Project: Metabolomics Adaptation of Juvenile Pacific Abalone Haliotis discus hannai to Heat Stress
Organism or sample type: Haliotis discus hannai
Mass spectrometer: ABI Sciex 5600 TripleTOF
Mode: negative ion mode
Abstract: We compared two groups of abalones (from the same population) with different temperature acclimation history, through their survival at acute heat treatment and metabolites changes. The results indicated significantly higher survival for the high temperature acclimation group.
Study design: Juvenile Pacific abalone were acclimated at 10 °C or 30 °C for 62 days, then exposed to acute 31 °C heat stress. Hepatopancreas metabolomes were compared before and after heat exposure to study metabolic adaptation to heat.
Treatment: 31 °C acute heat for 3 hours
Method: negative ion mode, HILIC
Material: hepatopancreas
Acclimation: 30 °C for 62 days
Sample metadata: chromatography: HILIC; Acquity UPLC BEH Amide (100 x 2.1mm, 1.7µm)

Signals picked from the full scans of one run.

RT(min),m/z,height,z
5.53,804.999,1.4e3,-
5.53,1014.937,1.4e3,-
5.54,556.971,1.4e4,-
5.54,646.911,9.2e3,-
5.54,308.056,8.4e3,-
5.54,744.947,7.7e3,-
5.54,662.941,6.3e3,-
5.54,589.959,5.6e3,-
5.54,382.033,4.5e3,-
5.54,454.967,4.2e3,-
5.54,560.938,3.8e3,-
5.54,528.091,3.3e3,-
5.54,390.062,3.3e3,-
5.54,172.966,3.3e3,-
5.54,998.905,3.2e3,-
5.54,634.927,3.1e3,-
5.54,850.922,3.1e3,-
5.54,282.069,3.1e3,-
5.54,364.077,2.8e3,-
5.54,875.895,2.7e3,-
5.54,154.954,2.7e3,-
5.54,182.997,2.6e3,-
5.54,283.042,2.2e3,-
5.54,811.920,2.2e3,-
5.54,593.925,2.2e3,-
5.54,863.913,1.9e3,-
5.54,928.997,1.8e3,-
5.54,1114.997,1.7e3,-
5.54,636.088,1.6e3,-
5.54,175.079,1.4e3,-
5.54,1046.830,1.4e3,-
5.54,874.885,1.3e3,-
5.55,200.064,1.5e4,-
5.55,540.941,1.4e4,1
5.55,218.021,1.3e4,-
5.55,564.902,8.9e3,-
5.55,580.933,7.1e3,-
5.55,100.990,6.6e3,-
5.55,288.071,6.4e3,-
5.55,752.882,5.0e3,-
5.55,670.872,4.9e3,-
5.55,144.981,4.8e3,-
5.55,686.904,4.2e3,1
5.55,694.837,3.8e3,-
5.55,468.068,3.6e3,-
5.55,776.844,3.5e3,-
5.55,60.019,3.5e3,-
5.55,628.859,3.3e3,-
5.55,546.852,3.2e3,-
5.55,464.041,3.1e3,-
5.55,792.874,3.1e3,1
5.55,710.869,2.5e3,-
5.55,624.927,2.2e3,-
5.55,550.077,2.1e3,-
5.55,410.022,1.7e3,-
5.55,542.924,1.7e3,-
5.55,574.036,1.5e3,-
5.55,299.022,1.5e3,-
5.55,898.845,1.3e3,-
5.55,344.048,1.3e3,-
5.56,458.932,1.3e4,-
5.56,474.963,1.2e4,-
5.56,482.894,7.7e3,-
5.56,498.925,6.9e3,-
5.56,612.827,6.8e3,-
5.56,588.865,5.9e3,-
5.56,506.856,5.4e3,-
5.56,522.889,4.6e3,1
5.56,222.046,4.5e3,-
5.56,149.053,4.1e3,-
5.56,300.028,4.1e3,-
5.56,304.051,3.6e3,-
5.56,347.903,3.4e3,-
5.56,140.039,3.4e3,-
5.56,386.060,3.1e3,-
5.56,258.194,2.9e3,-
5.56,718.796,2.8e3,-
5.56,882.813,2.5e3,-
5.56,824.768,2.4e3,-
5.56,204.004,2.2e3,-
5.56,734.827,2.0e3,-
5.56,368.079,2.0e3,-
5.56,840.799,1.8e3,-
5.56,209.076,1.5e3,-
5.56,328.016,1.3e3,-
5.56,459.929,1.3e3,-
5.56,930.738,1.3e3,-
5.57,376.924,1.4e4,-
5.57,400.887,1.0e4,-
5.57,334.912,7.0e3,-
5.57,416.919,6.9e3,1
5.57,239.088,5.7e3,-
5.57,440.881,4.8e3,-
5.57,146.089,3.4e3,-
5.57,220.130,2.5e3,-
5.57,302.087,2.4e3,-
5.57,187.116,2.2e3,-
5.57,356.921,2.2e3,-
5.57,116.933,1.7e3,-
5.57,259.103,1.5e3,-
5.58,122.973,9.3e3,-
5.58,166.965,5.0e3,-
5.58,272.936,2.6e3,-
5.58,139.005,2.4e3,-
5.58,378.906,2.4e3,-
5.58,354.941,2.3e3,-
5.58,162.967,2.1e3,-
5.58,213.027,1.4e3,-
5.59,649.289,2.9e3,-
5.59,365.152,2.9e3,1
5.60,397.153,2.7e3,1
5.61,127.082,1.6e3,-
5.63,227.114,1.5e3,-
5.65,263.137,6.3e3,-
5.65,319.047,6.2e3,-
5.65,737.349,4.5e3,-
5.65,175.033,3.6e3,-
5.65,341.028,2.2e3,-
5.65,387.082,2.0e3,-
5.65,597.417,1.9e3,1
5.66,182.021,2.9e3,-
5.66,327.059,2.9e3,1
5.66,456.150,1.9e3,-
5.68,484.326,5.8e3,1
5.68,778.378,2.6e3,-
5.68,239.090,2.3e3,-
5.69,632.359,2.1e3,-
5.69,445.153,2.0e3,-
5.69,284.058,2.0e3,-
5.69,695.358,1.4e3,1
5.70,259.143,8.1e3,1
5.70,287.078,3.9e3,-
5.70,173.090,2.0e3,-
5.70,177.049,1.7e3,-
5.70,550.254,1.4e3,-
5.70,139.032,1.4e3,-
5.72,193.046,1.2e4,-
5.72,273.006,1.1e4,-
5.72,74.028,8.9e3,-
5.72,122.005,7.4e3,-
5.72,227.079,5.7e3,-
5.72,334.001,4.4e3,-
5.72,470.311,3.7e3,-
5.72,394.024,2.9e3,-
5.72,311.070,2.7e3,-
5.72,330.076,1.8e3,-
5.72,264.053,1.7e3,-
5.72,551.155,1.4e3,-
5.73,265.096,6.3e3,-
5.73,289.069,2.3e3,-
5.73,603.246,1.6e3,1
5.73,232.106,1.5e3,-
5.74,162.085,2.5e3,-
5.74,566.287,2.5e3,-
5.74,583.401,2.0e3,1
5.74,241.106,1.5e3,-
5.75,432.267,1.0e4,1
5.75,358.108,9.2e3,-
5.75,236.089,7.9e3,-
5.75,335.162,2.4e3,1
5.75,502.349,1.8e3,-
5.75,144.073,1.8e3,-
5.77,357.220,1.1e4,1
5.77,355.142,1.0e4,-
5.77,421.087,9.0e3,1
5.77,466.226,4.5e3,1
5.77,259.025,3.4e3,-
5.77,88.044,3.0e3,-
5.77,327.244,2.6e3,1
5.77,273.158,2.2e3,-
5.77,410.150,2.0e3,-
5.77,325.129,1.6e3,-
5.78,379.153,4.3e3,-
5.78,483.342,3.3e3,-
5.78,254.995,3.2e3,-
5.78,164.045,3.1e3,-
5.78,223.039,2.0e3,-
5.78,619.250,2.0e3,-
5.78,564.173,1.7e3,1
5.78,513.074,1.6e3,-
5.78,320.163,1.6e3,-
5.78,207.060,1.5e3,-
5.78,342.220,1.3e3,-
5.79,302.070,1.2e4,1
5.79,961.215,9.4e3,-
5.79,573.100,7.4e3,1
5.79,253.105,5.6e3,-
5.79,983.194,4.3e3,-
5.79,467.093,4.2e3,-
5.79,356.237,4.0e3,-
5.79,1005.182,2.8e3,1
5.79,820.327,2.6e3,-
5.79,467.654,2.3e3,-
5.79,293.190,2.0e3,1
5.79,191.063,1.9e3,-
5.79,564.167,1.8e3,1
5.79,531.220,1.7e3,1
5.79,431.235,1.5e3,-
5.79,501.173,1.4e3,-
5.80,158.053,1.3e4,1
5.80,370.253,8.9e3,-
5.80,157.013,6.3e3,-
5.80,778.377,4.9e3,-
5.80,243.146,4.7e3,1
5.80,844.378,4.3e3,1
5.80,594.220,4.1e3,1
5.80,668.286,2.4e3,1
5.80,229.130,2.2e3,-
5.80,516.355,2.2e3,-
5.80,562.185,2.0e3,-
5.80,422.197,2.0e3,-
5.80,226.175,1.8e3,-
5.80,363.134,1.7e3,-
5.80,595.219,1.4e3,-
5.81,270.041,5.8e3,-
5.81,341.124,4.3e3,-
5.81,307.081,3.9e3,-
5.81,487.329,3.4e3,1
5.81,456.294,3.2e3,1
5.81,404.125,2.9e3,-
5.81,530.346,2.5e3,1
5.81,214.155,1.5e3,-
5.81,219.186,1.4e3,-
5.81,256.248,1.3e3,-
5.81,658.449,1.3e3,1
5.81,386.248,1.3e3,-
5.82,389.106,9.4e3,-
5.82,867.419,8.6e3,1
5.82,737.351,6.4e3,1
5.82,224.034,5.8e3,-
5.82,138.026,3.5e3,-
5.82,161.064,2.7e3,-
5.82,444.158,1.9e3,-
5.82,561.230,1.5e3,-
5.83,391.023,6.0e3,-
5.83,737.344,4.6e3,1
5.83,446.127,2.5e3,-
5.83,657.263,1.8e3,-
5.85,317.069,1.5e4,1
5.85,741.251,4.6e3,1
5.85,445.152,1.9e3,-
5.86,101.029,1.3e4,1
5.86,655.208,4.1e3,1
5.86,721.288,1.9e3,1
5.87,94.034,4.7e3,-
5.87,129.025,1.6e3,-
5.87,85.033,1.3e3,-
5.89,127.057,8.7e3,-
5.89,313.127,7.6e3,-
5.89,167.051,4.7e3,-
5.89,230.050,3.4e3,-
5.89,128.041,2.9e3,-
5.89,109.045,1.3e3,-
5.90,357.219,8.1e3,1
5.90,303.066,5.3e3,-
5.90,593.297,3.1e3,-
5.90,799.438,2.2e3,1
5.90,528.230,2.0e3,-
5.90,227.075,1.9e3,-
5.91,168.086,3.8e3,1
5.91,679.301,1.5e3,-
5.91,232.051,1.4e3,-
5.92,867.418,3.8e3,1
5.92,301.142,1.6e3,-
5.92,422.198,1.5e3,1
5.92,420.182,1.4e3,-
5.94,104.040,8.3e3,1
5.94,410.150,1.8e3,-
5.94,131.052,1.8e3,-
5.94,231.070,1.6e3,-
5.94,556.400,1.3e3,1
5.95,146.053,9.1e3,1
5.95,193.044,4.2e3,-
5.95,280.122,2.7e3,-
5.95,159.085,1.6e3,-
5.95,276.085,1.5e3,-
5.95,377.077,1.4e3,1
5.96,1009.499,7.5e3,1
5.96,343.203,3.1e3,1
5.96,316.129,2.9e3,-
5.96,582.281,1.9e3,1
5.96,329.187,1.7e3,-
5.98,444.159,4.2e3,-
5.98,446.129,4.2e3,-
5.98,332.080,3.9e3,-
5.98,230.114,3.9e3,-
5.98,115.008,2.2e3,-
5.98,419.145,1.4e3,-
6.00,248.046,8.9e3,-
6.00,740.229,5.0e3,1
6.01,245.126,1.4e4,1
6.01,304.103,5.4e3,1
6.01,401.108,2.8e3,1
6.01,361.105,2.7e3,-
6.01,493.122,1.7e3,-
6.01,387.179,1.6e3,-
6.03,218.077,1.3e4,-
6.03,383.133,1.2e4,1
6.03,404.124,1.0e4,1
6.03,437.162,5.3e3,1
6.03,923.338,1.5e3,1
6.04,331.087,4.1e3,-
6.04,561.197,2.4e3,-
6.04,462.194,1.8e3,-
6.04,272.102,1.7e3,-
6.04,321.145,1.4e3,-
6.05,737.311,7.1e3,1
6.05,1009.500,5.3e3,1
6.05,417.219,1.4e3,-
6.05,457.119,1.4e3,1
6.07,393.170,4.3e3,-
6.07,289.117,3.4e3,-
6.07,392.187,2.2e3,-
6.07,101.065,2.1e3,-
6.07,346.141,2.1e3,-
6.07,516.194,1.5e3,-
6.07,335.091,1.5e3,-
6.07,839.386,1.5e3,-
6.07,116.076,1.4e3,-
6.08,273.039,6.8e3,-
6.08,230.114,6.6e3,-
6.08,767.361,1.6e3,1
6.09,467.210,2.1e3,-
6.11,318.112,1.4e4,-
6.11,256.108,9.4e3,-
6.11,173.100,8.8e3,-
6.11,154.069,4.6e3,-
6.11,78.962,3.9e3,-
6.11,197.031,3.3e3,-
6.11,654.305,2.8e3,1
6.11,434.198,2.2e3,-
6.11,538.251,1.9e3,1
6.11,238.087,1.7e3,-
6.11,153.003,1.4e3,-
6.12,515.235,1.1e4,-
6.12,231.110,9.6e3,1
6.12,274.143,3.7e3,-
6.12,1025.426,2.3e3,1
6.12,208.093,1.8e3,-
6.13,487.200,5.8e3,-
6.13,496.202,5.6e3,1
6.13,418.122,5.5e3,1
6.13,524.164,4.9e3,-
6.13,332.108,4.8e3,-
6.13,488.186,3.4e3,1
6.13,446.171,3.0e3,1
6.13,170.054,2.4e3,-
6.13,138.977,2.1e3,-
6.13,369.119,1.6e3,-
6.13,143.042,1.6e3,-
6.13,182.030,1.5e3,-
6.13,832.401,1.4e3,-
6.14,253.062,1.1e4,-
6.14,537.192,3.3e3,-
6.14,674.242,2.5e3,1
6.14,563.283,2.2e3,1
6.16,423.182,3.6e3,1
6.16,131.040,3.3e3,-
6.17,706.314,2.8e3,1
6.18,535.177,8.5e3,1
6.18,99.013,7.9e3,-
6.18,459.157,4.7e3,-
6.18,508.239,4.2e3,1
6.18,188.065,2.7e3,-
6.18,113.029,2.0e3,-
6.19,194.046,1.3e3,-
6.21,727.362,1.0e4,1
6.21,639.304,3.0e3,1
6.21,478.189,1.7e3,1
6.21,267.085,1.4e3,-
6.21,398.150,1.4e3,-
6.22,164.028,2.5e3,-
6.22,275.044,2.4e3,-
6.22,235.050,1.8e3,-
6.22,268.024,1.4e3,-
6.23,466.145,4.5e3,-
6.23,814.353,2.5e3,1
6.23,192.096,2.4e3,-
6.23,103.008,1.7e3,-
6.23,205.038,1.6e3,-
6.23,323.111,1.6e3,-
6.23,208.038,1.5e3,-
6.24,221.077,6.2e3,1
6.24,377.103,5.7e3,1
6.24,299.113,5.2e3,-
6.24,683.258,4.6e3,1
6.24,78.962,3.9e3,-
6.24,281.101,3.3e3,1
6.24,773.300,2.7e3,-
6.24,691.246,2.2e3,1
6.24,143.041,2.0e3,-
6.24,262.105,1.9e3,-
6.24,140.017,1.8e3,-
6.24,520.212,1.4e3,-
6.24,716.240,1.4e3,-
6.24,621.231,1.3e3,-
6.26,401.149,5.0e3,-
6.26,643.245,3.0e3,1
6.26,668.283,1.8e3,1
6.26,423.131,1.7e3,-
